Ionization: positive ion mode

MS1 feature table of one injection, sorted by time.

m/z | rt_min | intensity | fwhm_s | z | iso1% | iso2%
480.232 | 4.57 | 3.3e1 | 4 | - | - | -
565.150 | 4.57 | 3.2e1 | 8 | - | - | -
143.116 | 4.58 | 1.7e1 | 3 | - | - | -
158.002 | 4.58 | 1.5e1 | 6 | - | - | -
756.313 | 4.59 | 1.9e1 | 3 | - | - | -
111.021 | 4.60 | 4.6e1 | 5 | - | - | -
462.264 | 4.60 | 3.3e1 | 3 | - | - | -
100.507 | 4.61 | 1.7e1 | 10 | - | - | -
347.169 | 4.62 | 6.2e1 | 3 | - | - | -
163.134 | 4.62 | 3.8e1 | 3 | - | - | -
607.163 | 4.63 | 4.4e1 | 6 | - | - | -
608.157 | 4.63 | 1.4e1 | 4 | - | - | -
233.081 | 4.63 | 4.9e1 | 3 | - | - | -
767.151 | 4.63 | 3.3e1 | 3 | - | - | -
756.325 | 4.63 | 1.7e1 | 3 | - | - | -
559.151 | 4.64 | 3.1e1 | 4 | - | - | -
578.155 | 4.64 | 3.1e1 | 4 | - | - | -
552.234 | 4.65 | 2.0e1 | 3 | - | - | -
545.109 | 4.65 | 1.8e1 | 3 | - | - | -
468.230 | 4.65 | 1.8e1 | 3 | - | - | -
575.163 | 4.65 | 1.8e1 | 5 | - | - | -
137.060 | 4.66 | 5.0e1 | 4 | - | - | -
165.053 | 4.68 | 5.8e1 | 3 | - | - | -
375.008 | 4.68 | 3.3e1 | 3 | - | - | -
332.020 | 4.68 | 3.2e1 | 3 | - | - | -
263.092 | 4.70 | 3.4e1 | 3 | - | - | -
154.999 | 4.70 | 3.0e1 | 4 | - | - | -
584.240 | 4.70 | 2.9e1 | 3 | - | - | -
754.248 | 4.72 | 6.5e1 | 2 | - | - | -
719.232 | 4.72 | 2.3e1 | 4 | - | - | -
115.965 | 4.72 | 1.7e1 | 4 | - | - | -
100.508 | 4.72 | 1.4e1 | 9 | - | - | -
285.066 | 4.73 | 3.4e1 | 3 | - | - | -
171.991 | 4.73 | 1.7e1 | 5 | - | - | -
831.225 | 4.74 | 5.7e1 | 3 | 1 | 39 | -
287.054 | 4.74 | 2.2e1 | 3 | - | - | -
111.984 | 4.74 | 1.9e1 | 5 | - | - | -
565.143 | 4.74 | 1.8e1 | 3 | - | - | -
110.017 | 4.74 | 1.3e1 | 21 | - | - | -
437.991 | 4.75 | 3.1e1 | 2 | - | - | -
736.381 | 4.75 | 1.7e1 | 3 | - | - | -
114.971 | 4.77 | 1.3e1 | 6 | - | - | -
102.091 | 4.79 | 3.0e1 | 23 | - | - | -
596.173 | 4.80 | 5.7e1 | 6 | - | - | -
578.165 | 4.81 | 3.8e1 | 3 | - | - | -
758.358 | 4.82 | 5.6e1 | 2 | 3 | 72 | -
463.121 | 4.83 | 2.3e1 | 5 | - | - | -
165.053 | 4.84 | 4.8e1 | 2 | - | - | -
679.097 | 4.84 | 3.6e1 | 2 | - | - | -
859.134 | 4.84 | 1.6e1 | 4 | - | - | -
761.356 | 4.84 | 1.6e1 | 4 | - | - | -
815.203 | 4.85 | 3.9e1 | 4 | - | - | -
839.167 | 4.85 | 3.1e1 | 3 | - | - | -
840.156 | 4.85 | 2.1e1 | 3 | - | - | -
799.653 | 4.85 | 1.7e1 | 5 | - | - | -
1624.327 | 4.85 | 3.7e1 | 3 | - | - | -
1571.430 | 4.86 | 6.3e1 | 3 | - | - | -
795.127 | 4.86 | 3.6e1 | 3 | - | - | -
211.133 | 4.86 | 3.4e1 | 4 | - | - | -
813.171 | 4.86 | 3.4e1 | 3 | - | - | -
1263.329 | 4.87 | 6.1e1 | 3 | - | - | -
1596.332 | 4.87 | 4.6e1 | 3 | 1 | 73 | -
798.669 | 4.87 | 2.9e1 | 4 | - | - | -
793.186 | 4.88 | 5.6e1 | 3 | - | - | -
648.080 | 4.88 | 4.8e1 | 4 | - | - | -
771.840 | 4.88 | 3.6e1 | 5 | - | - | -
770.851 | 4.88 | 3.1e1 | 3 | - | - | -
786.201 | 4.88 | 2.7e1 | 3 | - | - | -
829.118 | 4.88 | 2.0e1 | 5 | - | - | -
798.155 | 4.89 | 5.0e1 | 5 | - | - | -
413.066 | 4.89 | 4.5e1 | 4 | - | - | -
414.060 | 4.89 | 3.0e1 | 4 | - | - | -
648.066 | 4.90 | 4.5e1 | 5 | - | - | -
729.342 | 4.90 | 1.7e1 | 4 | - | - | -
625.173 | 4.90 | 5.0e1 | 7 | - | - | -
463.126 | 4.92 | 6.2e1 | 3 | - | - | -
851.256 | 4.92 | 3.1e1 | 3 | - | - | -
112.014 | 4.92 | 2.4e1 | 3 | - | - | -
321.066 | 4.94 | 2.5e1 | 4 | - | - | -
201.001 | 4.94 | 1.7e1 | 3 | - | - | -
171.998 | 4.95 | 1.4e1 | 5 | - | - | -
580.162 | 4.96 | 2.4e1 | 3 | - | - | -
713.261 | 4.96 | 2.1e1 | 4 | - | - | -
624.278 | 4.96 | 4.1e1 | 9 | - | - | -
787.191 | 4.96 | 1.6e1 | 3 | - | - | -
495.137 | 4.97 | 3.5e1 | 5 | - | - | -
331.163 | 4.97 | 2.9e1 | 4 | - | - | -
155.001 | 4.97 | 2.6e1 | 7 | - | - | -
100.505 | 4.97 | 1.3e1 | 3 | - | - | -
182.191 | 4.98 | 6.9e1 | 4 | - | - | -
355.117 | 4.98 | 4.6e1 | 5 | - | - | -
495.127 | 4.98 | 3.2e1 | 4 | - | - | -
111.985 | 4.98 | 2.6e1 | 8 | - | - | -
169.979 | 4.98 | 1.9e1 | 8 | - | - | -
976.307 | 4.98 | 1.3e1 | 3 | - | - | -
704.259 | 4.99 | 5.2e1 | 4 | - | - | -
672.190 | 5.00 | 4.2e1 | 3 | - | - | -
578.157 | 5.01 | 5.9e1 | 9 | - | - | -
597.161 | 5.01 | 1.4e1 | 5 | - | - | -
510.239 | 5.01 | 5.2e1 | 3 | - | - | -
